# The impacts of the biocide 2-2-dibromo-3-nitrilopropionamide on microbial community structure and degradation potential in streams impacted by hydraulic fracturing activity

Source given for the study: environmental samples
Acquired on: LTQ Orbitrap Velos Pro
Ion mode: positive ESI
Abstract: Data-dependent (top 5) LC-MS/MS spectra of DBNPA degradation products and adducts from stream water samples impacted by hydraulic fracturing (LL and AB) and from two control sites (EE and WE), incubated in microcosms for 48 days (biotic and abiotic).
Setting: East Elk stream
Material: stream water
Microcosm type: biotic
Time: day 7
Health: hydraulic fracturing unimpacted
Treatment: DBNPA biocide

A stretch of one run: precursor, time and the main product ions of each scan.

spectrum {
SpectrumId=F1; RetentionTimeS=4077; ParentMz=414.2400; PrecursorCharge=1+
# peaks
369.1827	100
249.1123	11
313.1199	10
395.0663	8
396.0696	6
396.1273	3
396.4202	3
369.0768	2
}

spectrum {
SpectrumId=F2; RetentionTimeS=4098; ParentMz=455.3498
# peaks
436.3364	100
437.3394	28
209.1650	22
210.1683	21
337.2317	19
227.1949	7
418.3260	6
336.2283	6
226.1915	6
210.1489	4
211.1523	4
338.2344	4
327.2838	2
}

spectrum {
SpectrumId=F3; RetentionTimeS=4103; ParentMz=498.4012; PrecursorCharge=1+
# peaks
453.3452	100
480.1270	11
481.3419	8
485.0833	7
404.8448	7
430.7646	7
285.7675	6
168.0583	6
275.9404	6
203.0013	6
473.0582	6
242.1568	6
221.0883	6
200.9377	6
}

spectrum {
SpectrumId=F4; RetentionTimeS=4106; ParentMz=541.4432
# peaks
201.1023	100
523.1141	76
455.3506	26
453.3443	21
496.1243	14
454.3471	8
524.1190	7
496.3909	5
487.0148	3
521.4434	3
252.0577	3
193.0817	3
237.0465	3
374.0210	3
}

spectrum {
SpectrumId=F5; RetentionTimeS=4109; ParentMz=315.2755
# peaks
175.0155	100
259.0730	59
231.0781	48
187.1117	22
227.1753	5
233.1270	5
229.0624	5
241.0622	4
269.1896	3
270.2151	2
}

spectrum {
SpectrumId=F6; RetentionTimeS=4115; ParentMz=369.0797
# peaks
337.2122	100
350.0660	66
351.0694	53
210.1490	9
324.3261	8
242.1751	5
228.1595	5
227.1755	4
}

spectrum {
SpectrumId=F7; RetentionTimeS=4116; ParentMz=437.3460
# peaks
337.2316	100
338.2346	63
227.1949	40
419.3289	36
418.3257	36
226.1914	35
336.2282	25
210.1682	21
209.1647	17
211.1522	16
210.1490	11
228.1984	9
327.2841	4
410.0777	4
}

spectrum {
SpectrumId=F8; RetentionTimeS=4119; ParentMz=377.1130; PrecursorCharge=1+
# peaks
349.0817	100
331.0713	19
321.0507	13
303.0396	3
}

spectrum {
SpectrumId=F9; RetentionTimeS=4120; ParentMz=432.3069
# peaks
387.1952	100
387.1751	34
267.1227	19
414.0801	10
387.0900	10
249.1124	7
418.0876	5
369.1695	3
281.1021	3
320.9190	2
}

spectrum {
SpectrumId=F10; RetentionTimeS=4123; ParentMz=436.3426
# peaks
336.2281	100
337.2316	57
226.1915	55
417.3224	39
418.3259	27
209.1649	26
210.1489	20
227.1949	16
210.1683	9
326.2802	5
335.2442	5
211.1522	5
228.1595	5
309.2537	3
}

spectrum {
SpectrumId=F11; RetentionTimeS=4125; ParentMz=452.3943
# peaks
435.3334	100
209.1651	28
336.2284	21
226.1917	10
210.1491	7
417.3228	5
326.2805	3
343.3070	2
335.2446	2
}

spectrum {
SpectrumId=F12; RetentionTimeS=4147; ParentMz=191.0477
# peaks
145.9899	100
175.0489	81
135.0805	31
145.0271	17
116.9959	14
144.9824	12
163.0379	9
129.9586	6
178.7982	5
77.9824	5
59.9932	5
164.0001	5
142.9429	5
181.9765	5
}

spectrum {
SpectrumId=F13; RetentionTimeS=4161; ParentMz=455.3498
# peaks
436.3362	100
437.3391	52
210.1682	24
209.1649	24
337.2315	22
227.1948	8
226.1913	8
336.2281	8
418.3253	6
338.2341	6
211.1521	5
210.1488	5
435.3332	3
327.2836	3
}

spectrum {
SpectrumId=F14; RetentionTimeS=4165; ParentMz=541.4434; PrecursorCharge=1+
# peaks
201.1023	100
455.3499	89
523.1136	81
454.3467	33
453.3433	24
496.1218	14
524.1127	5
157.1831	5
312.2202	4
200.0188	4
506.7839	4
293.3191	4
240.0924	4
513.8522	4
}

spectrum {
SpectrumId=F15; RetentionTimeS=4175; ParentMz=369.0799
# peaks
337.2122	100
350.0660	90
351.0693	87
210.1489	9
242.1751	6
228.1594	4
227.1756	4
324.3261	3
}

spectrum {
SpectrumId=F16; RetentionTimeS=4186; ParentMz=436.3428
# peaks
336.2282	100
337.2317	54
226.1915	54
417.3225	38
418.3259	26
209.1650	26
210.1490	18
227.1949	16
210.1683	8
211.1523	5
335.2443	5
228.1594	4
326.2807	3
309.2538	3
}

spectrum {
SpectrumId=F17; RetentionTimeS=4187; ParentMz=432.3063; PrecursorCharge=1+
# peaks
387.1953	100
387.0905	42
387.1752	37
414.0802	21
267.1230	17
322.9157	9
320.9194	7
418.0862	7
249.1125	4
386.0876	4
369.2704	3
369.1686	3
388.9207	3
117.9947	2
}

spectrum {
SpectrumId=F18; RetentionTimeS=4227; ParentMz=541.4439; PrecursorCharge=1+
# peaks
201.1023	100
523.1132	71
455.3499	69
454.3471	19
496.1229	11
453.3450	6
524.1193	6
529.4321	3
414.9532	2
451.8907	2
437.1186	2
237.0057	2
397.9912	2
328.3480	2
}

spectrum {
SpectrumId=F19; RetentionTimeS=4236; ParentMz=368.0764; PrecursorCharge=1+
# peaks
351.0693	100
350.0661	93
337.2122	59
210.1489	6
242.1752	3
228.1596	2
}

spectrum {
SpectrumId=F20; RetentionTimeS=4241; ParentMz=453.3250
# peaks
435.3335	100
336.2285	13
209.1652	13
226.1917	6
210.1492	4
417.3231	3
}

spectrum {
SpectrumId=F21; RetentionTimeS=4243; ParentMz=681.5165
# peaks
662.5048	100
663.5075	77
436.3367	43
435.3334	20
336.2283	11
337.2317	10
453.3636	9
209.1650	8
437.3398	7
454.3466	6
644.4940	6
563.3990	6
452.3597	5
553.4513	5
}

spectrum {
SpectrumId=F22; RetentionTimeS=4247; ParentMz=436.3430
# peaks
336.2282	100
337.2316	61
226.1915	55
417.3224	34
418.3258	29
209.1650	27
210.1489	21
227.1949	16
210.1684	8
211.1522	6
335.2443	5
228.1595	5
326.2805	4
309.2536	4
}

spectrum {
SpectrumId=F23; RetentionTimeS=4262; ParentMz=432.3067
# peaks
387.0905	100
387.1950	74
414.0801	38
320.9189	38
387.1740	25
322.9163	21
386.0872	12
210.9504	10
267.1233	6
318.9207	6
208.9536	5
415.0583	5
391.9288	5
388.9217	5
}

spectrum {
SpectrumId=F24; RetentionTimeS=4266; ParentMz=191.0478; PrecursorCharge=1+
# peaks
145.9899	100
175.0490	41
144.9823	12
129.9587	12
145.0270	9
116.9957	7
163.0376	6
164.0006	5
116.9874	5
119.0116	4
66.0548	2
}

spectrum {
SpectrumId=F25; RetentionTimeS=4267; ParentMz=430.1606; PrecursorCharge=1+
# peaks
385.1032	100
320.9191	29
413.0767	28
318.9225	19
368.0764	13
385.2423	10
412.0445	7
342.0176	6
208.9536	6
402.0591	6
319.9247	4
149.9308	4
385.0335	3
281.9524	3
}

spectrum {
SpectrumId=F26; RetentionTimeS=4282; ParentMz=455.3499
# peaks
436.3365	100
437.3393	76
209.1649	28
210.1683	28
337.2317	22
336.2281	8
226.1914	8
227.1948	7
211.1521	7
338.2343	7
418.3257	6
210.1488	6
435.3326	4
211.1716	3
}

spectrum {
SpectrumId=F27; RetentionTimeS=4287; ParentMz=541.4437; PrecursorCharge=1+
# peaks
201.1023	100
523.1132	57
455.3496	23
496.1223	10
454.3463	9
453.3435	7
524.1160	6
448.0697	4
324.0600	4
279.0567	4
202.1040	4
442.9894	4
517.2012	4
400.0129	4
}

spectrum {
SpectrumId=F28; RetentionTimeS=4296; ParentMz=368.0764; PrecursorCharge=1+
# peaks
351.0694	100
337.2122	46
350.0661	33
210.1489	4
242.1750	3
}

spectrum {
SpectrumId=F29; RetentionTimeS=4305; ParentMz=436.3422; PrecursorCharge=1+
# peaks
336.2282	100
337.2316	53
226.1915	51
417.3224	32
418.3259	23
209.1650	23
210.1489	17
227.1949	13
210.1683	7
335.2444	5
211.1522	4
228.1596	4
182.1540	3
326.2804	2
}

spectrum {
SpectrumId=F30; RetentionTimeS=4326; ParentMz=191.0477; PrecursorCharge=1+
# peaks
145.9900	100
175.0489	37
129.9586	19
144.9821	16
116.9871	6
145.0271	6
163.0377	5
116.9955	5
164.0011	4
117.9951	4
119.0115	3
175.9641	3
120.0236	2
146.9994	2
}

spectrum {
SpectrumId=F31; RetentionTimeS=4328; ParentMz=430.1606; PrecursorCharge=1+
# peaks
385.1032	100
320.9196	22
413.0774	21
318.9215	15
368.0764	13
385.2424	6
402.0585	5
342.0178	5
208.9534	4
412.0483	4
319.9274	3
395.0622	3
117.9948	3
227.2330	3
}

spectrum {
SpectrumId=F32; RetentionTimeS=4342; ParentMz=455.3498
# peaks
436.3365	100
437.3393	96
210.1683	26
209.1650	26
337.2317	22
336.2281	8
227.1948	8
226.1914	7
338.2340	7
418.3260	6
211.1523	6
210.1490	6
435.3328	5
419.3288	4
}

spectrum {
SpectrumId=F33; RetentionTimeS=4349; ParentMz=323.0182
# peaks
304.0241	100
305.0275	32
295.0237	14
323.0187	12
251.0339	10
236.0819	2
}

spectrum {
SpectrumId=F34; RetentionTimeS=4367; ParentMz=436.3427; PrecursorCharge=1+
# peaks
336.2281	100
337.2316	96
226.1914	55
418.3258	43
417.3222	27
227.1948	27
209.1649	26
210.1489	20
210.1682	13
211.1523	10
228.1594	6
335.2441	6
326.2801	4
229.1633	3
}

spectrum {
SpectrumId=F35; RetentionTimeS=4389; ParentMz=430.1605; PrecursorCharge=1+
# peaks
385.1031	100
320.9195	35
413.0771	23
318.9222	20
368.0759	11
208.9529	8
385.2421	7
413.9313	4
341.0185	4
319.9245	4
342.0156	4
385.2047	4
378.7339	4
280.7557	4
}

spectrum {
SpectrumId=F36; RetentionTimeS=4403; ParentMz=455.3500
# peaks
437.3394	100
436.3367	60
209.1651	17
210.1684	16
337.2318	13
227.1949	5
338.2344	5
226.1916	5
435.3330	5
336.2282	4
211.1523	4
418.3260	4
210.1491	4
419.3291	2
}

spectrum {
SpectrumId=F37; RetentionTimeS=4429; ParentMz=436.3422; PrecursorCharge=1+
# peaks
336.2281	100
337.2315	71
226.1914	54
417.3224	28
418.3258	28
209.1649	25
227.1948	19
210.1489	19
210.1682	9
211.1522	8
335.2437	5
228.1596	4
326.2801	4
309.2529	2
}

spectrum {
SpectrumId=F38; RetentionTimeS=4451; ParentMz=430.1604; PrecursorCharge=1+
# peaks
385.1031	100
320.9192	45
318.9223	32
413.0761	25
368.0765	10
208.9540	9
120.0234	6
210.9507	6
385.2382	5
342.0170	5
395.0670	4
207.1530	4
178.8688	4
366.7211	3
}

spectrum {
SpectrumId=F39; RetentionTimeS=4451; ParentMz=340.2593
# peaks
276.7278	100
331.2541	60
322.0347	30
277.2295	27
331.7556	25
210.1489	24
227.1756	18
228.1593	5
209.1648	4
267.7233	2
211.1521	2
}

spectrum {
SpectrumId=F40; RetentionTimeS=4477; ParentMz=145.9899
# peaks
129.1023	100
117.9950	56
118.0188	11
128.1182	11
129.0234	9
99.9844	5
72.0807	4
136.0052	3
114.0914	3
120.0232	3
129.1461	3
90.0540	2
}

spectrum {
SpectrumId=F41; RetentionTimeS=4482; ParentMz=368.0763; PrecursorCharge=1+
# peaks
351.0694	100
337.2122	18
350.0661	13
}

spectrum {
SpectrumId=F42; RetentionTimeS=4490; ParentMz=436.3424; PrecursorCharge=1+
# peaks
337.2317	100
336.2281	55
226.1914	43
418.3259	42
227.1947	26
209.1648	19
210.1488	12
210.1682	11
417.3232	9
211.1526	8
228.1589	4
166.1594	3
326.2794	3
335.2434	3
}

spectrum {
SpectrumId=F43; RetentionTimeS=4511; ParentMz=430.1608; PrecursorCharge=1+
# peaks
385.1031	100
320.9191	81
318.9224	49
413.0767	26
368.0759	14
208.9535	13
120.0237	11
210.9504	9
342.0151	8
117.9951	7
319.9247	7
136.0058	6
315.6600	4
181.0112	4
}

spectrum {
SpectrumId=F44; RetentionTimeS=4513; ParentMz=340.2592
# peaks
276.7278	100
331.2541	64
322.0346	36
277.2295	29
210.1490	26
331.7556	22
227.1755	18
228.1595	7
209.1648	4
211.1523	2
324.9859	2
322.0706	2
267.7225	2
}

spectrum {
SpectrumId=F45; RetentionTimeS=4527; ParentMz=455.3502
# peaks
437.3393	100
436.3365	41
210.1682	12
209.1650	12
337.2318	10
338.2344	5
435.3328	5
226.1913	4
227.1949	4
336.2284	3
211.1520	3
210.1488	2
418.3257	2
211.1714	2
}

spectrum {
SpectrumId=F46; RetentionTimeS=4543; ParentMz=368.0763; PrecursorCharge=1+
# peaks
351.0693	100
350.0660	15
337.2122	12
}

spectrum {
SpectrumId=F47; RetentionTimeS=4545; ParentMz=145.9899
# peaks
129.1023	100
117.9950	43
128.1183	12
118.0189	11
129.0235	6
120.0237	4
117.9586	4
72.0807	3
136.0054	3
99.9842	2
101.1154	2
}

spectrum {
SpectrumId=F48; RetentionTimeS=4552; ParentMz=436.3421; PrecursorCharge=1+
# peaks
336.2281	100
337.2316	90
226.1914	53
418.3259	42
209.1648	27
227.1947	25
417.3224	22
210.1489	19
210.1683	10
211.1522	8
335.2441	7
326.2796	4
228.1598	3
310.2567	3
}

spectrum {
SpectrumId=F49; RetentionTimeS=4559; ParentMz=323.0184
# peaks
304.0241	100
305.0275	34
295.0237	22
323.0185	19
251.0339	17
236.0819	8
236.1056	4
151.0289	2
306.0760	2
}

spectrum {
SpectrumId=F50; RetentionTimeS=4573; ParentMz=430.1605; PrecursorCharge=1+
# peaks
385.1032	100
320.9190	80
318.9222	45
342.0184	23
413.0769	22
208.9534	15
120.0237	14
360.0281	12
368.0768	11
341.0177	10
319.9264	9
210.9509	7
412.7804	5
296.7040	4
}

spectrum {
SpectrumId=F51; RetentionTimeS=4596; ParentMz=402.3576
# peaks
370.2419	100
338.2159	15
384.7660	11
357.0722	7
369.2387	7
384.0745	3
348.0968	3
385.0802	2
331.0715	2
120.0236	2
384.2558	2
}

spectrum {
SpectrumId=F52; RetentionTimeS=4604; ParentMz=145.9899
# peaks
129.1023	100
117.9950	66
128.1181	12
118.0189	11
129.0234	10
117.9587	6
99.9844	5
120.0238	5
136.0058	5
89.9638	4
72.0806	3
87.9543	3
88.8627	3
83.0254	2
}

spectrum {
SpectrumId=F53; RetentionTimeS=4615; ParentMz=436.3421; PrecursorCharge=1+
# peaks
337.2317	100
336.2282	88
226.1914	50
418.3259	40
227.1947	29
209.1647	24
417.3224	21
210.1490	19
210.1682	15
211.1522	10
335.2436	5
324.9129	4
120.0235	4
322.9163	4
}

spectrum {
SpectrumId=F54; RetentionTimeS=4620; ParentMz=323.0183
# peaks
304.0241	100
305.0275	36
295.0237	28
323.0187	24
251.0339	18
236.0818	6
296.0272	3
151.0290	3
223.0389	3
252.0374	2
236.1058	2
306.0756	2
}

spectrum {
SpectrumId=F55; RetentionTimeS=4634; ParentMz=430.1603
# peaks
385.1029	100
320.9191	86
318.9220	54
413.0771	29
208.9531	28
342.0193	14
210.9505	13
368.0764	13
319.9253	9
120.0237	8
117.9953	7
417.4479	6
385.2429	5
360.0282	5
}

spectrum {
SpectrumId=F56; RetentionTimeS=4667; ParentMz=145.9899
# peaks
129.1023	100
117.9950	72
128.1183	12
118.0186	11
129.0235	8
120.0236	8
136.0058	7
117.9586	7
99.9847	5
72.0807	3
66.0600	2
126.9376	2
87.0008	2
}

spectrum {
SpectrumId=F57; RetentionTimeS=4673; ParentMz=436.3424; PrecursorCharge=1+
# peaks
337.2317	100
336.2282	53
418.3259	47
226.1913	37
227.1950	27
209.1650	18
210.1681	13
210.1490	12
211.1524	11
417.3214	5
375.8358	5
391.2833	4
120.0237	3
324.9134	3
}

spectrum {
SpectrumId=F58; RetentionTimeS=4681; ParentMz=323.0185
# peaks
304.0242	100
305.0275	49
295.0238	24
323.0186	22
251.0340	18
236.0819	6
296.0275	4
236.1061	4
306.0761	3
252.0370	3
120.0234	2
}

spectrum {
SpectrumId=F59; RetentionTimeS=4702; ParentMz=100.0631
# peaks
72.0681	100
72.0807	15
80.9007	5
66.0339	5
}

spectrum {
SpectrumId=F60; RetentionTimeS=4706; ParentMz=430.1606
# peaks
320.9192	100
385.1029	89
318.9223	56
208.9534	26
413.0768	25
342.0184	14
120.0236	12
210.9503	12
368.0776	9
341.0177	7
319.9253	7
353.6698	4
385.2440	4
218.7590	4
}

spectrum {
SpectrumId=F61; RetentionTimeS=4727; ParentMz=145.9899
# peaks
129.1023	100
117.9950	52
128.1183	12
118.0187	9
129.0236	8
120.0236	6
117.9584	6
136.0058	6
114.0908	4
72.0808	3
99.9844	3
119.9745	3
129.0078	2
91.9482	2
}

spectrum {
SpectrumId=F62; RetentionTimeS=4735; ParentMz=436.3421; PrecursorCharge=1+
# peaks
337.2316	100
336.2281	73
226.1915	49
418.3257	46
227.1948	32
209.1649	22
417.3224	18
210.1683	15
210.1488	14
211.1524	12
120.0238	5
324.9142	4
326.2804	4
166.1595	4
}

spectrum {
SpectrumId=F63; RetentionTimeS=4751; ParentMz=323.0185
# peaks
304.0241	100
305.0275	51
295.0237	31
323.0186	25
251.0339	23
296.0263	4
236.0817	4
252.0374	3
120.0235	3
306.0757	3
223.0386	2
236.1055	2
}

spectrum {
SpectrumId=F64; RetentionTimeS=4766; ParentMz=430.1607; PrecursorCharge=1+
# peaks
385.1033	100
320.9193	86
318.9221	50
342.0179	42
413.0764	21
208.9531	17
368.0764	14
360.0269	11
341.0189	11
210.9506	9
319.9260	5
120.0235	5
125.9568	5
406.1977	4
}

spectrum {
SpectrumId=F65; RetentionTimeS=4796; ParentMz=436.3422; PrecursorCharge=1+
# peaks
337.2317	100
336.2281	100
226.1914	58
418.3259	45
227.1949	35
417.3223	27
209.1649	26
210.1490	21
210.1682	12
211.1520	9
228.1595	5
391.2852	4
335.2439	4
120.0236	4
}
